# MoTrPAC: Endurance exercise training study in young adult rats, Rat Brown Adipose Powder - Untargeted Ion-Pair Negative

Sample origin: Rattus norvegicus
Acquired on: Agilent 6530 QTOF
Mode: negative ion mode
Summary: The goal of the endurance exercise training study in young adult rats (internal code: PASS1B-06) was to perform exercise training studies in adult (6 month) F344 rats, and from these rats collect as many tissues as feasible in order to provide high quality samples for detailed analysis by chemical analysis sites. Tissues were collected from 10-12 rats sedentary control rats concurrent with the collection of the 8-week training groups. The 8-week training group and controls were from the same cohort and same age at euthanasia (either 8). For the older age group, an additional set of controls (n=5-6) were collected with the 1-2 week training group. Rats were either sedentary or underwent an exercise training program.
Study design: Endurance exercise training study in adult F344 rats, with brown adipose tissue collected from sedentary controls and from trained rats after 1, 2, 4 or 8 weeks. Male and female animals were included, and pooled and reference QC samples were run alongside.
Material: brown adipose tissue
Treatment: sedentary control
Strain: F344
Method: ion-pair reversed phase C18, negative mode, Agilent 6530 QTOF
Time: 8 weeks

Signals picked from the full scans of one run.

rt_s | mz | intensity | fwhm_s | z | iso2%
582 | 590.090 | 1.1e4 | 8 | 1 | -
584 | 442.018 | 1.5e4 | 6 | 1 | -
585 | 402.997 | 1.7e4 | 6 | 1 | -
587 | 827.046 | 1.4e4 | 5 | 1 | 9
588 | 742.069 | 2.2e5 | 5 | 1 | 7
588 | 620.021 | 2.4e4 | 5 | 1 | 7
588 | 357.090 | 1.9e4 | 6 | 1 | 10
589 | 840.036 | 6.6e4 | 5 | 1 | 13
589 | 862.018 | 1.6e4 | 4 | 1 | -
589 | 959.984 | 1.5e4 | 4 | - | -
589 | 938.003 | 1.2e4 | 5 | - | -
591 | 882.035 | 1.5e4 | 4 | 1 | -
591 | 96.961 | 1.4e4 | 7 | - | -
592 | 762.086 | 7.4e4 | 5 | 1 | -
592 | 784.068 | 4.6e4 | 5 | 1 | -
592 | 696.144 | 1.7e4 | 14 | 1 | -
593 | 664.119 | 1.9e6 | 6 | 1 | 6
594 | 686.100 | 1.0e5 | 6 | 1 | 7
595 | 1091.146 | 9.3e4 | 5 | 1 | 13
596 | 572.080 | 1.2e5 | 6 | 1 | 5
596 | 1113.128 | 4.1e4 | 5 | 1 | 13
596 | 542.069 | 3.0e4 | 6 | 1 | 5
596 | 1135.108 | 1.2e4 | 6 | 1 | 12
597 | 426.022 | 3.2e5 | 6 | 1 | 3
597 | 853.052 | 6.7e4 | 5 | 1 | 8
597 | 511.000 | 3.6e4 | 7 | 1 | 4
597 | 875.033 | 2.9e4 | 5 | 1 | 8
597 | 448.004 | 2.0e4 | 6 | 1 | -
597 | 999.109 | 1.3e4 | 6 | 1 | 11
603 | 805.145 | 1.7e4 | 6 | 1 | 25
604 | 1089.185 | 1.1e4 | 6 | 1 | 20
605 | 662.158 | 5.7e5 | 6 | 1 | 14
605 | 684.139 | 7.2e4 | 6 | 1 | 14
605 | 706.121 | 1.4e4 | 7 | 1 | 16
607 | 916.212 | 2.5e4 | 7 | 1 | 25
607 | 493.107 | 2.2e4 | 6 | 1 | 13
612 | 942.246 | 1.9e4 | 6 | 1 | 18
612 | 455.097 | 1.8e4 | 6 | 1 | -
618 | 982.992 | 4.2e5 | 3 | 1 | 4
618 | 980.017 | 2.0e5 | 3 | 1 | 5
626 | 303.084 | 1.7e4 | 5 | 1 | -
631 | 146.966 | 2.4e4 | 34 | - | -
634 | 408.130 | 2.2e5 | 6 | 1 | 4
634 | 345.135 | 9.5e4 | 6 | 1 | -
634 | 691.276 | 7.1e4 | 5 | 1 | 13
634 | 445.060 | 3.7e4 | 6 | 1 | 8
634 | 61.989 | 3.6e4 | 7 | - | -
634 | 430.112 | 2.9e4 | 6 | 1 | -
634 | 515.089 | 1.4e4 | 6 | 1 | 9
634 | 427.138 | 1.4e4 | 5 | 1 | -
634 | 713.258 | 1.1e4 | 5 | 1 | 16
637 | 443.126 | 1.6e4 | 5 | 1 | -
637 | 410.145 | 1.2e4 | 4 | 1 | -
639 | 601.009 | 6.3e4 | 5 | 1 | 5
639 | 622.991 | 2.3e4 | 5 | 1 | 7
639 | 707.968 | 2.2e4 | 6 | 1 | 7
639 | 685.986 | 1.7e4 | 5 | 1 | 8
639 | 792.946 | 1.5e4 | 5 | 1 | 8
639 | 1181.042 | 1.2e4 | 5 | 1 | 19
640 | 579.027 | 2.0e5 | 6 | 1 | 5
641 | 686.141 | 1.8e4 | 6 | 1 | 14
643 | 891.110 | 2.1e4 | 6 | - | -
644 | 784.152 | 8.5e5 | 5 | 1 | 9
644 | 991.211 | 2.9e5 | 4 | 1 | 20
644 | 806.132 | 6.8e4 | 5 | 1 | 9
644 | 1013.192 | 5.0e4 | 5 | 1 | 19
644 | 495.102 | 2.5e4 | 5 | 2 | -
645 | 869.128 | 2.5e4 | 5 | 1 | 10
647 | 785.072 | 1.4e5 | 5 | - | -
654 | 505.989 | 5.8e4 | 7 | 1 | 4
654 | 744.084 | 4.1e4 | 6 | 1 | 7
654 | 527.971 | 1.7e4 | 8 | - | -
654 | 728.152 | 1.4e4 | 6 | 1 | 13
654 | 766.068 | 1.2e4 | 6 | 1 | 9
655 | 713.170 | 1.2e4 | 7 | 1 | 22
658 | 885.112 | 2.9e4 | 6 | 1 | 21
669 | 146.966 | 1.4e4 | 25 | - | -
673 | 130.944 | 3.3e4 | 31 | 1 | -
674 | 124.984 | 2.0e5 | 11 | - | -
674 | 132.924 | 1.3e4 | 10 | - | -
674 | 800.144 | 1.2e4 | 6 | 1 | 10
675 | 61.989 | 6.1e5 | 11 | - | -
675 | 326.194 | 3.0e5 | 10 | 1 | 3
675 | 1042.221 | 2.0e4 | 5 | 1 | 20
676 | 1124.087 | 1.5e4 | 14 | 1 | 25
679 | 1071.177 | 6.1e5 | 6 | 1 | 19
679 | 535.085 | 8.8e4 | 8 | 2 | -
680 | 1093.156 | 1.5e5 | 8 | 1 | 21
680 | 1082.167 | 3.1e4 | 6 | 2 | -
680 | 1093.659 | 1.2e4 | 6 | 1 | -
681 | 1115.137 | 5.8e4 | 9 | 1 | 22
682 | 1137.119 | 2.4e4 | 9 | 1 | 25
682 | 1159.100 | 1.3e4 | 10 | 1 | 27
682 | 59.014 | 1.2e4 | 7 | - | -
683 | 766.105 | 1.8e5 | 6 | 1 | 11
683 | 788.086 | 4.7e4 | 5 | 1 | 11
684 | 980.016 | 1.7e4 | 10 | 1 | 9
684 | 895.045 | 1.4e4 | 6 | 1 | 11
684 | 873.063 | 1.3e4 | 6 | 1 | 11
684 | 810.068 | 1.2e4 | 6 | 1 | 10
690 | 808.117 | 5.0e4 | 6 | 1 | 13
690 | 830.098 | 1.5e4 | 6 | 1 | 12
693 | 372.214 | 1.6e4 | 6 | 1 | 4
700 | 1122.188 | 2.7e4 | 7 | 1 | 21
701 | 212.980 | 1.5e4 | 5 | 1 | -
710 | 402.297 | 2.4e4 | 8 | 1 | 5
710 | 339.302 | 1.1e4 | 7 | 1 | -
711 | 399.323 | 2.0e4 | 8 | 1 | 6
717 | 146.966 | 1.6e4 | 45 | - | -
731 | 836.150 | 1.7e4 | 6 | 1 | 18
733 | 225.927 | 2.0e4 | 21 | - | -
759 | 512.268 | 2.2e4 | 6 | 1 | -
770 | 864.180 | 1.3e4 | 7 | 1 | 16
778 | 982.994 | 8.2e5 | 4 | 1 | 4
778 | 980.018 | 3.6e5 | 4 | 1 | 4
790 | 356.172 | 3.0e4 | 5 | 1 | -
790 | 293.176 | 2.5e4 | 5 | 1 | -
807 | 514.285 | 6.9e4 | 6 | 1 | 9
807 | 599.262 | 1.8e4 | 6 | 1 | 11
808 | 473.218 | 3.6e4 | 5 | 1 | 6
808 | 558.329 | 2.0e4 | 5 | 1 | -
815 | 447.134 | 1.4e4 | 5 | 1 | -
818 | 448.174 | 1.5e4 | 5 | 1 | -
819 | 542.333 | 4.9e4 | 5 | - | -
819 | 539.358 | 2.7e4 | 5 | - | -
819 | 571.854 | 1.3e4 | 80 | - | -
821 | 277.181 | 4.3e4 | 6 | 1 | -
823 | 656.831 | 1.3e4 | 74 | - | -
826 | 542.334 | 8.1e5 | 5 | 1 | 7
826 | 539.359 | 4.7e5 | 5 | 1 | 8
826 | 146.966 | 2.2e4 | 82 | - | -
829 | 741.809 | 1.2e4 | 76 | - | -
834 | 59.014 | 2.0e4 | 12 | - | -
834 | 367.213 | 1.6e4 | 5 | 1 | -
836 | 499.286 | 1.3e4 | 4 | 1 | -
836 | 486.876 | 1.2e4 | 80 | - | -
843 | 656.803 | 1.2e4 | 25 | - | -
847 | 982.953 | 2.5e4 | 37 | - | -
848 | 470.241 | 1.8e4 | 20 | 1 | -
850 | 146.961 | 2.1e4 | 45 | - | -
850 | 826.749 | 1.2e4 | 15 | - | -
852 | 741.777 | 1.3e4 | 22 | - | -
853 | 501.276 | 6.4e4 | 5 | 1 | -
853 | 564.268 | 2.1e4 | 5 | 1 | -
856 | 571.830 | 1.4e4 | 33 | - | -
858 | 486.855 | 1.2e4 | 24 | - | -
863 | 265.137 | 6.6e4 | 5 | 1 | -
863 | 529.331 | 1.2e4 | 5 | 1 | -
866 | 297.142 | 3.0e5 | 9 | 1 | 5
866 | 637.038 | 1.8e4 | 9 | 1 | 15
866 | 327.184 | 1.5e4 | 37 | - | -
866 | 503.296 | 1.5e4 | 5 | 1 | -
867 | 552.065 | 2.0e4 | 9 | 1 | 8
867 | 806.988 | 1.2e4 | 10 | 1 | 18
868 | 561.336 | 4.2e4 | 9 | 1 | -
868 | 382.116 | 3.3e4 | 9 | 1 | 8
868 | 467.090 | 2.2e4 | 9 | 1 | 8
868 | 722.013 | 1.4e4 | 9 | 1 | 16
871 | 205.153 | 1.8e4 | 5 | 1 | -
875 | 661.257 | 8.1e4 | 5 | 1 | -
875 | 683.237 | 1.7e4 | 6 | 1 | 18
875 | 309.165 | 1.5e4 | 5 | - | -
876 | 326.181 | 9.4e4 | 37 | - | -
876 | 529.319 | 1.3e4 | 6 | - | -
878 | 311.163 | 7.2e5 | 12 | 1 | 6
878 | 396.138 | 7.0e4 | 10 | 1 | -
878 | 566.086 | 2.2e4 | 5 | 1 | -
879 | 301.159 | 4.1e4 | 5 | - | -
879 | 361.179 | 3.8e4 | 5 | 1 | -
879 | 481.113 | 3.3e4 | 10 | 1 | 9
880 | 736.039 | 1.3e4 | 12 | 1 | 16
880 | 353.194 | 1.1e4 | 6 | 1 | -
881 | 575.361 | 9.6e4 | 10 | 1 | 13
881 | 421.219 | 4.1e4 | 6 | 1 | -
881 | 313.163 | 3.7e4 | 5 | 1 | -
881 | 645.314 | 2.3e4 | 10 | 1 | -
881 | 566.092 | 2.2e4 | 5 | 1 | -
881 | 199.167 | 2.0e4 | 4 | - | -
881 | 623.333 | 1.9e4 | 4 | - | -
881 | 651.067 | 1.7e4 | 5 | - | -
881 | 730.290 | 1.4e4 | 7 | - | -
881 | 900.239 | 1.1e4 | 9 | 1 | -
885 | 619.280 | 5.3e5 | 5 | 1 | 8
885 | 704.256 | 8.2e4 | 5 | 1 | 8
885 | 789.231 | 3.4e4 | 5 | 1 | -
885 | 874.207 | 1.8e4 | 5 | - | -
885 | 959.183 | 1.3e4 | 6 | - | -
886 | 619.290 | 4.9e5 | 6 | - | -
886 | 704.267 | 7.3e4 | 6 | - | -
886 | 621.299 | 3.6e4 | 9 | - | -
886 | 789.244 | 3.2e4 | 6 | - | -
888 | 595.290 | 8.5e4 | 7 | 1 | 8
888 | 568.269 | 2.0e4 | 7 | - | -
888 | 680.267 | 1.4e4 | 7 | - | -
888 | 544.274 | 1.2e4 | 7 | 1 | -
890 | 663.294 | 2.8e4 | 5 | 1 | -
890 | 410.237 | 1.5e4 | 5 | 1 | -
890 | 531.274 | 1.4e4 | 4 | 1 | 9
891 | 325.185 | 5.6e5 | 10 | - | -
891 | 326.193 | 1.9e5 | 34 | - | -
891 | 500.279 | 9.8e4 | 5 | - | -
891 | 450.263 | 6.1e4 | 5 | 1 | 4
891 | 589.390 | 6.1e4 | 10 | 1 | 11
891 | 386.238 | 4.7e4 | 4 | 1 | 8
891 | 410.163 | 4.2e4 | 10 | 1 | 7
891 | 555.305 | 3.2e4 | 5 | - | -
891 | 520.269 | 2.9e4 | 5 | 1 | -
891 | 552.332 | 1.7e4 | 6 | 1 | -
892 | 507.274 | 9.8e4 | 5 | 1 | 5
892 | 327.191 | 4.3e4 | 15 | 1 | -
892 | 293.180 | 3.5e4 | 4 | 1 | -
892 | 653.301 | 1.8e4 | 9 | 1 | -
893 | 581.322 | 1.3e5 | 5 | 1 | 6
893 | 578.347 | 5.9e4 | 5 | 1 | 9
893 | 476.279 | 5.4e4 | 5 | 1 | -
893 | 844.518 | 1.7e4 | 5 | 1 | 16
893 | 531.348 | 1.3e4 | 5 | 1 | -
894 | 666.299 | 1.6e4 | 5 | - | -
895 | 580.117 | 1.3e4 | 12 | 1 | 12
896 | 524.279 | 6.2e4 | 5 | 1 | -
896 | 629.321 | 3.7e4 | 5 | 1 | -
896 | 495.140 | 2.0e4 | 12 | 1 | 8
896 | 572.314 | 1.4e4 | 4 | - | -
896 | 609.256 | 1.2e4 | 4 | 1 | -
896 | 972.371 | 1.2e4 | 5 | 1 | 16
897 | 621.305 | 5.8e4 | 5 | 1 | 9
897 | 548.319 | 2.3e4 | 5 | 1 | 9
897 | 626.347 | 2.2e4 | 5 | 1 | 15
898 | 500.279 | 2.2e5 | 5 | 1 | 6
898 | 585.256 | 3.0e4 | 5 | 1 | 8
898 | 597.305 | 2.4e4 | 5 | 1 | -
898 | 868.517 | 1.5e4 | 5 | 1 | 20
898 | 670.233 | 1.3e4 | 5 | 1 | -
898 | 775.276 | 1.2e4 | 5 | 1 | -
899 | 605.321 | 2.6e5 | 5 | 1 | 6
899 | 602.347 | 1.5e5 | 6 | 1 | 7
899 | 690.299 | 2.4e4 | 5 | 1 | -
899 | 1043.610 | 1.8e4 | 5 | 1 | 25
899 | 1148.653 | 1.3e4 | 4 | 1 | 29
900 | 571.289 | 3.3e5 | 4 | 1 | 7
900 | 718.417 | 3.5e4 | 5 | 1 | 12
900 | 656.267 | 2.9e4 | 5 | 1 | 9
900 | 1019.611 | 1.9e4 | 5 | 1 | 16
901 | 476.279 | 1.4e5 | 5 | 1 | 6
901 | 948.371 | 1.8e4 | 6 | 1 | 18
901 | 561.256 | 1.8e4 | 5 | 1 | 7
901 | 1124.654 | 1.7e4 | 5 | 1 | 24
901 | 1090.622 | 1.6e4 | 4 | 1 | -
902 | 581.322 | 5.0e5 | 6 | 1 | 6
902 | 578.348 | 3.4e5 | 6 | 1 | 6
902 | 1100.654 | 5.2e4 | 5 | 1 | 21
902 | 995.611 | 2.3e4 | 4 | 1 | 18
902 | 1185.632 | 1.7e4 | 5 | 1 | 23
902 | 663.325 | 1.6e4 | 6 | 1 | 8
902 | 660.350 | 1.4e4 | 6 | 1 | -
903 | 666.299 | 4.6e4 | 7 | 1 | 8
903 | 836.254 | 1.9e4 | 6 | 1 | 9
903 | 751.276 | 1.7e4 | 7 | 1 | -
904 | 362.238 | 5.7e4 | 5 | 1 | 6
904 | 509.289 | 4.2e4 | 5 | 1 | -
905 | 698.287 | 2.6e5 | 5 | 1 | 9
905 | 695.313 | 1.9e5 | 5 | 1 | 10
905 | 339.201 | 1.2e5 | 12 | 1 | 7
905 | 483.273 | 5.4e4 | 5 | 1 | 6
905 | 1028.338 | 2.0e4 | 8 | 1 | 16
905 | 337.206 | 1.4e4 | 4 | - | -
905 | 424.178 | 1.2e4 | 12 | 1 | -
906 | 597.305 | 1.3e5 | 5 | 1 | 8
906 | 526.294 | 2.2e4 | 5 | 1 | -
906 | 682.283 | 1.9e4 | 5 | 1 | 11
906 | 603.404 | 1.2e4 | 11 | 1 | -
907 | 452.279 | 2.3e4 | 5 | 1 | 4
907 | 647.321 | 1.3e4 | 5 | 1 | -
907 | 631.337 | 1.3e4 | 5 | 1 | -
908 | 557.321 | 1.9e5 | 5 | 1 | -
908 | 554.347 | 9.6e4 | 5 | 1 | 6
908 | 642.299 | 2.7e4 | 5 | 1 | -
908 | 727.277 | 1.9e4 | 5 | 1 | 8
908 | 595.386 | 1.8e4 | 6 | 1 | -
908 | 812.254 | 1.5e4 | 6 | 1 | 12
910 | 388.253 | 7.5e4 | 4 | 1 | 6
910 | 522.284 | 2.6e4 | 5 | 1 | -
911 | 509.289 | 1.1e5 | 4 | 1 | 6
911 | 594.267 | 1.7e4 | 4 | 1 | -
913 | 524.319 | 5.5e4 | 5 | 1 | -
913 | 546.301 | 1.9e4 | 5 | 1 | -
913 | 527.337 | 1.2e4 | 5 | - | -
914 | 478.294 | 7.7e4 | 5 | 1 | -
914 | 301.217 | 4.9e4 | 4 | 1 | -
914 | 607.336 | 3.4e4 | 5 | 1 | 9
914 | 255.233 | 2.7e4 | 6 | 1 | -
914 | 604.362 | 1.8e4 | 6 | 1 | -
914 | 563.271 | 1.4e4 | 4 | 1 | -
914 | 668.314 | 1.2e4 | 5 | 1 | -
915 | 583.336 | 8.9e4 | 5 | 1 | 9
915 | 580.361 | 4.7e4 | 6 | 1 | -
915 | 544.327 | 2.5e4 | 5 | 1 | -
916 | 537.256 | 2.9e4 | 5 | 1 | 6
917 | 452.278 | 2.4e5 | 5 | 1 | 4
917 | 947.610 | 6.0e4 | 5 | 1 | 17
917 | 643.308 | 2.0e4 | 9 | 1 | -
917 | 1032.587 | 1.3e4 | 5 | 1 | 20
918 | 554.347 | 9.2e5 | 6 | 1 | 6
918 | 557.322 | 9.2e5 | 8 | 1 | 6
918 | 1052.654 | 2.0e5 | 6 | 1 | 19
918 | 277.217 | 9.1e4 | 5 | 1 | -
918 | 1049.678 | 6.3e4 | 5 | 1 | 19
918 | 772.549 | 3.2e4 | 4 | 1 | -
918 | 636.349 | 3.1e4 | 7 | 1 | 9
919 | 227.202 | 3.2e5 | 5 | 1 | 1
919 | 722.534 | 9.7e4 | 4 | 1 | 10
919 | 1137.630 | 3.8e4 | 7 | 1 | 19
919 | 639.324 | 2.9e4 | 8 | 1 | 8
919 | 455.410 | 2.0e4 | 4 | 1 | -
919 | 312.178 | 1.9e4 | 4 | - | -
919 | 309.205 | 1.8e4 | 5 | 1 | -
920 | 642.299 | 5.9e4 | 9 | - | -
921 | 146.966 | 4.7e4 | 34 | - | -
921 | 550.335 | 2.2e4 | 6 | 1 | 10
921 | 812.253 | 2.0e4 | 10 | 1 | 11
921 | 727.276 | 1.7e4 | 9 | 1 | -
921 | 281.249 | 1.4e4 | 7 | 1 | -
922 | 599.321 | 9.0e4 | 5 | 1 | -
922 | 619.319 | 4.5e4 | 5 | 1 | 13
923 | 973.626 | 4.7e4 | 5 | 1 | 17
923 | 1058.603 | 1.5e4 | 5 | 1 | 21
924 | 478.294 | 6.3e5 | 5 | 1 | 5
924 | 563.271 | 8.0e4 | 5 | 1 | 7
924 | 957.593 | 3.4e4 | 4 | 1 | 14
924 | 560.298 | 2.8e4 | 5 | 1 | 6
924 | 648.249 | 2.6e4 | 7 | 1 | 8
924 | 979.575 | 1.2e4 | 5 | 1 | 20
925 | 583.337 | 2.4e5 | 6 | 1 | 6
925 | 580.362 | 1.6e5 | 5 | 1 | 7
925 | 999.640 | 4.0e4 | 4 | 1 | 19
925 | 528.309 | 2.1e4 | 5 | 1 | 9
925 | 1078.667 | 1.5e4 | 6 | 1 | 18
925 | 733.226 | 1.4e4 | 7 | 1 | 8
925 | 1084.618 | 1.3e4 | 5 | 1 | 19
926 | 668.314 | 2.4e4 | 7 | 1 | 8
926 | 774.564 | 1.7e4 | 5 | 1 | -
926 | 1104.683 | 1.2e4 | 5 | 1 | 19
927 | 253.218 | 3.4e5 | 5 | 1 | -
927 | 335.220 | 2.5e4 | 5 | 1 | -
927 | 338.195 | 2.4e4 | 5 | - | -
927 | 507.442 | 1.8e4 | 4 | 1 | -
927 | 838.269 | 1.5e4 | 5 | 1 | 8
927 | 753.291 | 1.3e4 | 6 | 1 | 8
928 | 848.582 | 1.3e4 | 4 | 1 | -
929 | 327.234 | 3.4e5 | 4 | 1 | 3
929 | 412.211 | 2.9e4 | 4 | 1 | -
929 | 409.237 | 1.8e4 | 5 | 1 | 6
931 | 599.321 | 1.9e6 | 5 | 1 | 7
931 | 684.298 | 1.7e5 | 6 | 1 | 7
931 | 681.323 | 4.9e4 | 5 | 1 | 9
932 | 769.276 | 5.4e4 | 7 | 1 | 9
932 | 854.254 | 2.8e4 | 8 | 1 | 11
933 | 436.284 | 7.3e4 | 6 | 1 | 4
933 | 939.231 | 1.7e4 | 8 | 1 | 12
934 | 1024.209 | 1.2e4 | 8 | 1 | 11
935 | 303.234 | 1.1e6 | 5 | 1 | 2
935 | 388.211 | 8.7e4 | 5 | 1 | 3
935 | 385.237 | 4.9e4 | 6 | 1 | 4
935 | 629.456 | 4.9e4 | 4 | 1 | 9
935 | 607.474 | 4.7e4 | 4 | 1 | 11
935 | 541.327 | 2.1e4 | 6 | 1 | 6
936 | 473.283 | 5.5e4 | 5 | 1 | -
936 | 623.417 | 1.2e4 | 6 | 1 | 10
937 | 524.300 | 7.2e4 | 6 | 1 | 5
937 | 609.277 | 1.7e4 | 5 | 1 | 8
938 | 390.268 | 5.2e4 | 5 | 1 | -
938 | 511.304 | 5.2e4 | 5 | 1 | 5
938 | 571.336 | 3.3e4 | 5 | 1 | 7
938 | 568.361 | 1.5e4 | 6 | 1 | -
938 | 605.454 | 1.2e4 | 3 | - | -
939 | 462.299 | 2.8e4 | 5 | 1 | 9
940 | 279.233 | 2.4e6 | 5 | 1 | 2
940 | 559.473 | 1.5e5 | 5 | 1 | 9
940 | 581.455 | 1.1e5 | 5 | 1 | 8
940 | 364.211 | 1.0e5 | 6 | 1 | 4
940 | 361.236 | 8.8e4 | 5 | 1 | 4
940 | 595.319 | 4.6e4 | 5 | 1 | -
940 | 299.259 | 4.0e4 | 5 | 1 | -
940 | 663.457 | 1.6e4 | 5 | 1 | -
941 | 982.993 | 7.3e5 | 3 | 1 | 4
941 | 980.017 | 2.9e5 | 3 | 1 | -
941 | 446.213 | 1.4e4 | 6 | 1 | -
945 | 329.249 | 2.8e5 | 5 | 1 | 4
945 | 480.310 | 4.0e4 | 5 | 1 | 6
945 | 414.226 | 2.1e4 | 5 | 1 | -
945 | 411.252 | 1.5e4 | 5 | 1 | -
946 | 621.334 | 3.0e4 | 6 | 1 | 11
946 | 852.613 | 1.1e4 | 4 | 1 | 18
947 | 585.353 | 2.7e5 | 7 | 1 | 6
947 | 582.378 | 1.2e5 | 6 | 1 | 6
947 | 670.330 | 4.1e4 | 7 | 1 | 8
947 | 840.284 | 3.0e4 | 7 | 1 | 9
947 | 755.307 | 2.9e4 | 7 | 1 | 8
947 | 925.263 | 2.0e4 | 8 | 1 | 11
947 | 1010.240 | 1.4e4 | 8 | 1 | 14
